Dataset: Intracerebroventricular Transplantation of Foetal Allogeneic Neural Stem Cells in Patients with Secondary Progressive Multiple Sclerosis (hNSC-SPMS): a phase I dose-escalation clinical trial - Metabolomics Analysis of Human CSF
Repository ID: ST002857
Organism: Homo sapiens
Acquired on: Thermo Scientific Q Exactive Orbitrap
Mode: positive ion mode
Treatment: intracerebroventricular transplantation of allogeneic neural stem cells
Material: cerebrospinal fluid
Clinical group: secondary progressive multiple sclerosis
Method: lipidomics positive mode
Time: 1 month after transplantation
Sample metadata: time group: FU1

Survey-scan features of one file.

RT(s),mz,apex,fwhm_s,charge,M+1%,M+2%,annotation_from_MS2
152,583.155,4.2e5,6,1,43,35,
152,478.389,2.7e5,10,1,33,-,
152,655.194,2.7e5,8,1,62,39,
152,563.074,2.7e5,8,1,48,38,
154,702.213,2.2e7,6,1,67,52,
154,743.239,6.3e6,8,1,67,52,
154,707.168,8.5e5,6,1,62,43,
154,667.176,4.9e5,8,1,68,44,
154,723.142,2.9e5,8,1,64,55,
155,690.140,8.9e5,6,1,60,47,
155,371.315,3.7e5,8,1,27,-,
160,642.210,2.7e6,7,1,59,39,
160,338.342,2.4e6,9,1,23,3,
160,683.237,7.2e5,7,1,61,42,
162,776.232,1.8e6,7,1,74,57,
162,817.258,1.3e6,7,1,75,61,
167,762.180,4.8e5,12,1,65,53,
181,244.140,5.9e5,67,1,12,14,
188,221.124,2.7e5,62,-,-,-,
191,203.113,1.2e6,48,1,9,-,
191,263.171,5.1e5,56,-,-,-,
191,663.454,3.7e5,8,1,50,12,
193,200.060,4.1e5,84,1,10,-,
194,219.091,3.3e5,47,-,-,-,
201,1128.317,2.7e5,4,1,110,101,
216,399.178,3.0e5,93,1,24,-,
224,256.264,9.8e5,87,1,17,-,C16H34NO+
224,284.295,6.1e5,89,-,-,-,
224,183.186,4.6e5,94,-,-,-,C11H23N2+
238,376.212,1.6e6,89,-,-,-,Bisphenol A (2;3-dihydroxypropyl) glycidyl ether; C21H26O5 [M+NH4]+
238,484.270,6.5e5,85,-,-,-,C28H38NO6+
255,377.196,3.2e5,90,-,-,-,
258,377.215,3.7e5,89,-,-,-,
261,209.117,1.4e6,93,-,-,-,C12H17O3+
262,191.107,4.1e5,96,-,-,-,
262,359.205,3.1e5,100,-,-,-,
263,197.201,6.3e5,99,-,-,-,C12H25N2+
268,466.259,3.2e5,89,-,-,-,C28H36NO5+
270,419.243,3.5e5,87,-,-,-,
271,418.259,4.7e5,98,1,26,-,C24H36NO5+
271,478.317,4.2e5,96,1,33,-,
272,436.270,6.7e5,89,-,-,-,
278,358.201,1.3e6,102,-,-,-,
283,394.223,1.9e6,89,1,23,3,C21H28O6 [M+NH4]+
285,202.093,3.5e5,47,-,-,-,
287,203.113,2.1e6,5,1,10,14,
287,184.082,1.4e6,7,1,3,14,
287,263.171,9.0e5,7,1,16,14,
287,200.060,8.7e5,5,1,8,-,
287,219.091,8.2e5,5,1,13,8,
287,244.140,7.1e5,7,1,12,13,
287,345.125,4.5e5,5,1,34,24,
287,132.139,4.2e5,38,1,7,-,C7H18NO+
287,260.117,3.9e5,5,1,10,-,
287,221.124,3.1e5,9,1,11,15,
287,177.044,3.0e5,5,-,-,-,
287,361.102,2.7e5,5,-,-,-,
288,199.002,6.2e5,5,-,-,-,
288,218.033,3.2e5,5,-,-,-,
288,199.999,2.8e5,7,-,-,-,
